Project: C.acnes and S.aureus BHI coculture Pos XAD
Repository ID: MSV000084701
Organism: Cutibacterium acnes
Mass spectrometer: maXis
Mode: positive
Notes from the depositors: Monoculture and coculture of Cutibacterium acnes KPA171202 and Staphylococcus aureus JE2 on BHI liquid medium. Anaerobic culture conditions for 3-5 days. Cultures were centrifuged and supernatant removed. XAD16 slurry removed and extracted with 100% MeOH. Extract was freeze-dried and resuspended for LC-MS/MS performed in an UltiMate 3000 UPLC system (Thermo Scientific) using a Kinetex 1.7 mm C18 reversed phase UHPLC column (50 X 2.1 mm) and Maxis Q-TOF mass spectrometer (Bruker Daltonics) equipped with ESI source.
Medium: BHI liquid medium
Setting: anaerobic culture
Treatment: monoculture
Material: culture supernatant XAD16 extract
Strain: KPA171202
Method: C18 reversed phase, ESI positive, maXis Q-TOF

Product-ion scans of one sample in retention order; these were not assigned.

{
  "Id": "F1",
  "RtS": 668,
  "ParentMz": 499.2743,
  "MZ": [176.0679, 183.1018, 184.0740, 195.1152, 227.0491, 229.0947, 231.0929, 275.0726, 280.0344, 338.3317, 350.2074, 351.1482, 410.2375, 499.2713],
  "rel_int": [7, 5, 11, 4, 4, 13, 4, 4, 5, 4, 4, 5, 4, 100]
}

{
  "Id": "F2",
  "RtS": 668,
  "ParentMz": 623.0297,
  "MZ": [311.9406, 331.9529, 351.9547, 393.9669, 413.9791, 415.9691, 455.9830, 457.9867, 475.9958, 477.9929, 540.0024, 541.0098, 558.0171, 623.0330],
  "rel_int": [10, 18, 10, 27, 18, 11, 25, 12, 23, 42, 100, 11, 23, 83]
}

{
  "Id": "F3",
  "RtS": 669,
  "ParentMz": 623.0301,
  "MZ": [269.9397, 291.9355, 331.9541, 393.9688, 413.9782, 414.9638, 415.9678, 455.9840, 475.9960, 477.9868, 540.0039, 558.0134, 621.4018, 623.0317],
  "rel_int": [7, 8, 15, 21, 8, 8, 9, 9, 18, 21, 66, 30, 6, 100]
}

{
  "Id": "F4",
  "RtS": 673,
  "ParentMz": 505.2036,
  "MZ": [109.0991, 130.0720, 156.0815, 183.0899, 184.0755, 185.0771, 188.0740, 211.0837, 229.0958, 230.1024, 279.0354, 392.1301, 437.1971, 505.1979],
  "rel_int": [7, 8, 10, 39, 54, 17, 8, 9, 100, 11, 16, 11, 8, 10]
}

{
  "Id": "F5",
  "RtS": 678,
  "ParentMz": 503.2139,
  "MZ": [159.0916, 176.0604, 183.0901, 184.0741, 185.0803, 188.0732, 211.0879, 229.0967, 230.0964, 299.0424, 392.1297, 437.2003, 501.2006, 501.3231],
  "rel_int": [7, 7, 9, 61, 14, 18, 8, 100, 11, 7, 9, 7, 6, 6]
}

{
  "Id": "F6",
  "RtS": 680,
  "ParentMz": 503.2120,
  "MZ": [130.0511, 183.0901, 184.0744, 185.0792, 188.0701, 229.0963, 230.1002, 251.0343, 293.1230, 321.1001, 392.1180, 437.1955, 501.2542, 501.3820],
  "rel_int": [7, 14, 55, 7, 10, 100, 18, 6, 5, 5, 7, 8, 6, 7]
}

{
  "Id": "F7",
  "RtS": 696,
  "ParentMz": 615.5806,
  "MZ": [101.0629, 140.0707, 184.9791, 203.0618, 233.0211, 307.1873, 469.1855, 504.2341, 559.4988, 572.1904, 613.2914, 615.5769],
  "rel_int": [7, 4, 8, 5, 6, 4, 5, 5, 5, 5, 5, 100]
}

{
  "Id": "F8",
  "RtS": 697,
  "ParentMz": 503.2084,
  "MZ": [130.0636, 159.0911, 162.0533, 176.0618, 183.0930, 184.0762, 185.0768, 186.0793, 188.0698, 211.1060, 229.0988, 230.1008, 231.1149, 437.1912],
  "rel_int": [9, 7, 7, 13, 31, 60, 7, 7, 12, 8, 100, 13, 10, 10]
}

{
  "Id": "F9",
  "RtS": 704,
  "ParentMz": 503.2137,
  "MZ": [130.0626, 156.0784, 183.0928, 184.0761, 199.1022, 229.0963, 230.1047, 255.1482, 257.0941, 283.1393, 355.0842, 437.1973, 438.1961, 501.3717],
  "rel_int": [16, 9, 6, 56, 6, 100, 18, 8, 8, 6, 6, 10, 8, 14]
}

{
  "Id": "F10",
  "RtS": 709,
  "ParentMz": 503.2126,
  "MZ": [101.0679, 176.0695, 183.0916, 184.0764, 185.0750, 188.0665, 229.0964, 287.0839, 293.1249, 384.1307, 392.1261, 437.2059, 501.1816, 501.3454],
  "rel_int": [8, 10, 19, 100, 11, 9, 97, 7, 9, 7, 18, 8, 7, 8]
}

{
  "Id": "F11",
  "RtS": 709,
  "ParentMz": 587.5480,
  "MZ": [162.0463, 214.0092, 217.0802, 233.0101, 299.1046, 335.1617, 397.1504, 546.2059, 585.2000, 587.5452],
  "rel_int": [6, 6, 5, 5, 5, 5, 5, 5, 6, 100]
}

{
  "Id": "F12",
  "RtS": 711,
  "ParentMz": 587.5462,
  "MZ": [175.0277, 176.0676, 183.0927, 215.0791, 235.0073, 272.0598, 291.1098, 295.0191, 326.0943, 371.1488, 383.1308, 459.1570, 541.2606, 587.5515],
  "rel_int": [10, 5, 11, 6, 5, 7, 6, 6, 5, 5, 5, 6, 5, 100]
}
